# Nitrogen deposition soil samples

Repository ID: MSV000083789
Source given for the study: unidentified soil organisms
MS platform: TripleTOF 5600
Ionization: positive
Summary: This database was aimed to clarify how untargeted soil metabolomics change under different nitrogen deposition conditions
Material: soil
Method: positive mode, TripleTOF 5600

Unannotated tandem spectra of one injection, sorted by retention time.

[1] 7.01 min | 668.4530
Mass	RA %
135.116	5.3
187.162	7.2
243.211	4.1
249.148	4.2
253.193	4.2
279.237	39.0
296.257	100.0
334.216	4.8
335.210	4.8
370.172	5.1
370.198	10.1
390.232	12.3
438.338	5.5
650.466	6.7
668.460	11.9

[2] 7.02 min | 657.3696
Mass	RA %
99.079	1.2
200.165	0.9
279.233	2.0
281.266	1.0
293.211	1.0
296.253	3.1
296.261	6.2
297.265	3.1
320.252	2.2
360.245	1.1
360.267	5.4
362.261	8.6
362.278	10.8
364.262	2.3
380.205	0.6
393.128	0.6
493.336	3.3
639.377	6.1
657.374	100.0

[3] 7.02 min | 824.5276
Mass	RA %
137.059	12.7
161.057	10.6
161.070	4.7
217.084	5.5
245.234	4.4
253.084	33.9
259.081	6.7
263.237	24.8
280.263	81.7
285.112	100.0
291.097	24.5
291.113	6.3
296.257	12.4
297.262	7.2
298.264	8.4
323.128	72.7
346.126	4.3
419.115	4.3
425.194	47.6
426.204	5.3
427.205	6.7
451.138	5.9
483.178	55.0
501.197	6.2
519.206	4.2
529.311	6.4
585.207	5.1
585.249	47.6
585.277	5.6
687.293	6.1
687.310	4.9
687.329	14.6

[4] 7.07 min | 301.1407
Mass	RA %
98.069	16.4
101.950	4.2
102.095	16.7
119.086	13.5
127.005	9.3
238.148	6.4
251.096	26.2
255.172	13.2
283.284	52.2
301.138	100.0

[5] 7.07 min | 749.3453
Mass	RA %
69.035	51.7
155.071	100.0
156.071	5.2
241.112	36.6
259.118	13.3
277.131	4.9
327.144	27.2
328.155	4.3
345.146	15.4
362.180	4.5
363.170	10.1
413.191	19.8
431.189	14.1
499.215	18.5
517.218	5.4
517.250	11.4
585.252	4.3
603.261	5.8
621.268	8.9
689.289	4.7
689.318	6.2
740.826	6.4
749.346	51.6

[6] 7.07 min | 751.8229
Mass	RA %
69.036	74.3
87.046	8.6
155.070	93.6
156.077	11.5
229.036	6.2
241.104	33.3
281.101	39.4
297.060	44.0
315.073	14.5
337.094	15.0
367.132	70.4
383.104	8.0
384.089	16.0
413.162	12.5
431.205	21.2
453.184	34.8
469.142	17.7
539.193	14.2
539.215	19.0
540.200	4.8
574.188	24.5
625.208	20.4
625.247	25.5
735.497	11.1
743.791	11.2
749.370	100.0
749.829	16.8
749.853	16.8

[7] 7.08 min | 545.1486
Mass	RA %
137.060	8.0
138.066	1.8
161.064	7.8
162.066	4.5
199.080	2.6
231.086	1.7
232.081	1.7
259.078	2.4
260.079	2.4
260.095	1.8
261.079	2.4
263.109	2.4
277.072	1.9
291.105	17.1
292.108	24.7
323.128	7.4
324.131	15.4
394.161	3.0
423.102	1.5
423.122	1.5
426.188	4.6
426.203	3.1
433.125	1.6
461.164	3.2
488.152	5.8
489.134	1.6
489.153	10.3
499.125	7.5
499.143	1.7
500.158	9.2
501.153	3.3
515.122	5.1
517.150	20.7
528.143	8.1
528.166	6.0
545.150	100.0

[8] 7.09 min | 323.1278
Mass	RA %
79.056	5.4
91.056	5.8
105.071	49.1
107.087	9.4
161.060	24.9
189.064	12.4
191.088	16.7
202.069	25.7
202.080	47.2
203.081	72.7
207.080	8.7
217.107	40.0
219.083	40.2
220.090	26.9
231.082	96.3
232.090	50.5
233.061	18.4
248.083	42.6
258.078	14.5
259.072	72.9
260.081	4.9
263.103	17.1
263.122	4.9
276.076	30.1
277.092	20.1
291.099	100.0
308.105	21.2
323.124	67.8

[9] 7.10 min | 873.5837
Mass	RA %
161.060	31.1
179.069	12.4
193.086	100.0
194.092	4.0
199.074	7.8
245.235	7.7
263.131	5.7
280.261	19.4
291.100	22.9
295.152	10.9
296.259	15.1
297.261	9.5
298.266	5.9
323.130	54.1
393.158	8.0
393.182	4.9
425.191	59.9
457.222	84.3
527.265	9.6
527.282	7.1
576.316	93.4

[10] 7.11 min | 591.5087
Mass	RA %
141.127	8.0
243.210	4.9
261.221	11.4
278.248	9.8
279.231	35.3
296.257	100.0

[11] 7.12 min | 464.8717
Mass	RA %
69.073	11.9
97.106	6.5
133.066	5.1
207.029	12.7
262.152	17.8
272.198	10.9
281.047	18.4
307.232	46.3
307.735	15.4
316.240	35.2
318.242	11.8
334.210	100.0
344.001	8.2

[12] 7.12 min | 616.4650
Mass	RA %
318.241	41.2
319.245	100.0
320.258	12.5
321.259	6.4

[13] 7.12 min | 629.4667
Mass	RA %
280.262	7.0
281.268	6.2
318.240	34.2
319.244	28.5
320.261	6.2
332.223	4.1
332.258	5.4
334.211	100.0

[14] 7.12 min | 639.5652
Mass	RA %
80.050	6.9
95.085	13.4
121.105	5.7
125.135	5.8
135.123	10.0
137.134	4.0
149.127	8.4
170.126	4.5
170.156	4.5
245.226	16.1
263.224	5.6
263.238	8.3
279.232	11.5
280.238	20.1
280.261	15.8
280.278	8.6
289.254	8.8
296.256	32.3
296.268	35.3
297.267	20.7
307.264	79.4
320.266	6.1
324.291	100.0
342.300	50.7

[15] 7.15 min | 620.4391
Mass	RA %
87.043	1.9
89.061	9.5
121.064	2.3
133.085	9.7
165.093	2.6
177.112	5.2
221.138	2.9
233.192	7.3
259.206	1.7
277.217	15.4
279.231	1.6
296.256	2.9
318.238	1.7
320.255	2.1
321.238	1.9
321.256	4.2
322.273	1.9
323.278	1.6
447.248	1.8
491.282	6.2
559.384	2.0
602.410	2.9
603.405	39.6
620.430	100.0

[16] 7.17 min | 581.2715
Mass	RA %
105.070	5.5
131.049	7.5
133.064	6.7
161.059	26.2
163.077	13.1
193.086	100.0
285.106	7.0
291.097	10.0
296.257	4.7
317.137	8.0
323.128	6.8
479.191	4.5
581.266	98.4

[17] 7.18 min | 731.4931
Mass	RA %
100.112	1.7
156.104	1.7
185.132	0.9
189.124	2.8
192.106	2.8
229.156	6.1
288.193	1.1
296.255	3.5
298.214	2.3
318.244	8.4
342.209	5.0
360.209	14.7
360.241	2.6
463.311	7.3
491.312	17.2
604.406	3.3
731.498	100.0

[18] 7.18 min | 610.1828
Mass	RA %
73.049	6.8
137.130	6.5
147.066	5.6
149.137	5.2
153.129	13.3
193.087	5.5
221.082	15.0
245.229	4.8
261.221	11.9
262.221	18.3
263.234	7.9
266.998	27.5
279.232	34.8
280.234	14.3
280.262	37.7
281.051	20.4
281.243	14.4
291.100	5.2
296.258	100.0
296.282	4.2
297.236	5.3
297.264	57.8
298.269	27.0
299.062	4.8
318.237	8.2
326.974	4.4
355.067	79.1
400.978	7.4
415.034	5.0
610.191	20.4

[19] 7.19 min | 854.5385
Mass	RA %
193.087	12.0
243.208	4.0
279.229	28.9
291.103	4.4
296.260	100.0
323.134	15.6
457.221	8.9
499.180	4.3
557.258	4.5
559.274	12.1

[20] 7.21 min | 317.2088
Mass	RA %
151.110	8.6
317.210	100.0

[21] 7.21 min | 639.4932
Mass	RA %
79.054	7.5
121.099	37.3
175.115	7.5
294.238	9.7
296.254	9.7
296.265	29.2
639.493	100.0

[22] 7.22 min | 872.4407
Mass	RA %
85.067	4.7
161.060	9.7
193.089	5.0
207.066	31.4
209.075	4.6
225.075	9.6
278.245	4.3
289.140	15.9
296.262	10.3
297.252	4.8
309.133	100.0
369.125	7.8
391.203	6.7
433.158	6.2
453.188	10.9
573.268	7.7
573.290	11.2
597.267	4.2
601.235	5.7
633.276	21.4
753.347	4.7
872.442	34.6

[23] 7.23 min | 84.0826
Mass	RA %
41.044	22.1
42.038	100.0
43.058	17.2
57.936	5.7

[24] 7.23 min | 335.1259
Mass	RA %
91.055	6.9
95.049	1.4
317.180	12.8
335.130	100.0

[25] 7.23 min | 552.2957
Mass	RA %
77.041	7.7
91.059	4.2
105.072	10.5
107.052	23.4
119.045	11.2
121.066	12.9
133.064	24.5
145.065	35.3
147.078	20.4
159.076	10.3
163.076	100.0
171.082	19.2
173.095	5.8
177.094	9.8
181.086	5.9
189.098	4.0
193.093	18.4
213.096	6.4
239.111	9.1
251.110	7.0
257.142	16.5
269.125	4.8
277.120	14.7
307.140	28.3
475.211	9.6
552.302	51.8

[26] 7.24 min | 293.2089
Mass	RA %
67.055	10.8
81.069	4.3
91.051	6.9
101.057	4.8
105.068	7.4
107.092	7.4
109.065	7.5
111.094	7.6
191.148	3.3
293.208	100.0

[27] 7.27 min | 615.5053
Mass	RA %
318.242	100.0
319.244	14.6
320.253	13.2

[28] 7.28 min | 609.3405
Mass	RA %
127.110	2.3
135.117	1.6
169.128	2.2
177.127	1.8
243.216	1.0
261.219	1.2
262.228	1.3
279.232	4.2
280.237	3.9
296.261	23.3
297.262	17.4
609.338	100.0

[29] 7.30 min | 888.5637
Mass	RA %
181.123	4.7
211.138	2.4
289.144	4.2
296.264	2.6
305.172	3.2
318.240	14.6
320.252	15.1
321.240	4.1
321.268	2.7
347.231	2.3
365.236	2.3
415.270	3.1
423.271	2.5
433.295	24.0
451.293	9.1
451.315	10.7
584.361	3.3
591.458	3.7
593.346	4.5
593.385	2.2
595.383	52.8
604.351	4.5
604.392	7.5
605.333	3.8
605.360	2.3
605.387	4.5
622.399	11.5
673.418	8.7
691.431	9.7
709.450	5.7
799.502	6.1
835.519	20.3
853.519	2.7
853.554	4.9
871.547	2.7
888.551	100.0

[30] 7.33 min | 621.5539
Mass	RA %
121.104	7.1
123.116	6.4
135.117	6.7
233.228	10.8
243.198	7.5
261.226	14.0
273.262	4.2
279.236	23.6
291.269	12.1
296.260	100.0
298.275	4.5
308.294	19.3
320.259	4.6

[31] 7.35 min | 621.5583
Mass	RA %
93.071	9.2
107.087	5.0
127.118	5.4
233.223	26.8
279.226	10.7
279.236	10.7
279.259	8.0
291.277	8.2
296.260	100.0
296.284	8.3
307.273	22.4
308.286	12.6
324.288	20.1

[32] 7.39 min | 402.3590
Mass	RA %
85.100	5.1
113.097	4.1
157.123	100.0
207.034	21.9
320.075	4.2
356.221	5.9
402.357	40.7

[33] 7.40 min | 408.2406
Mass	RA %
73.045	10.5
80.053	14.7
107.049	59.0
133.064	90.8
147.080	19.8
149.045	30.0
151.043	36.7
165.092	14.0
181.085	42.2
192.996	15.2
207.033	90.0
208.038	35.4
209.031	98.5
223.068	59.2
224.062	12.3
225.061	100.0
250.987	34.6
267.012	26.8
267.024	8.9
268.997	31.4
281.052	32.1
282.076	18.3
283.052	54.8
283.065	13.8
299.076	18.9

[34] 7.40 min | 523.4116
Mass	RA %
81.069	4.9
95.047	5.3
100.113	16.3
107.051	22.5
121.100	56.8
135.122	37.9
147.119	39.5
153.126	6.7
161.131	27.6
209.126	23.6
244.158	25.5
263.236	61.7
280.264	100.0
283.057	18.3
296.257	9.3
488.367	12.0

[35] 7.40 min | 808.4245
Mass	RA %
85.069	4.1
280.269	7.4
291.105	16.1
296.254	5.7
323.127	100.0
425.194	85.4
511.337	5.0

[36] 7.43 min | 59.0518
Mass	RA %
42.013	11.5
43.020	100.0
59.051	12.4

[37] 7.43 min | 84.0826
Mass	RA %
41.043	30.4
42.037	100.0
43.057	22.3
57.938	6.6

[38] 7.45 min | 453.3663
Mass	RA %
80.054	27.4
105.068	19.6
111.080	12.1
123.115	25.5
135.118	8.9
138.090	20.3
139.079	18.1
156.101	100.0
157.096	4.8
174.119	50.2
229.165	5.8
280.265	12.8
435.304	24.0
436.347	32.0

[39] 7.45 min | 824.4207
Mass	RA %
131.052	32.1
161.060	35.5
163.074	42.3
179.071	40.1
199.079	45.4
263.125	13.5
281.143	7.0
289.083	10.6
297.122	26.8
321.117	48.3
322.122	55.9
337.102	17.1
339.128	11.5
393.185	16.5
419.127	8.5
441.174	19.6
451.152	46.3
483.178	100.0
526.250	14.3
553.223	22.0
585.253	82.8
687.288	32.6
687.317	46.2
687.348	16.3
705.292	27.6
705.334	33.1
705.362	16.5
789.401	35.0

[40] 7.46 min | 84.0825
Mass	RA %
41.030	4.2
41.041	24.7
42.036	100.0
43.057	10.7
57.936	5.2
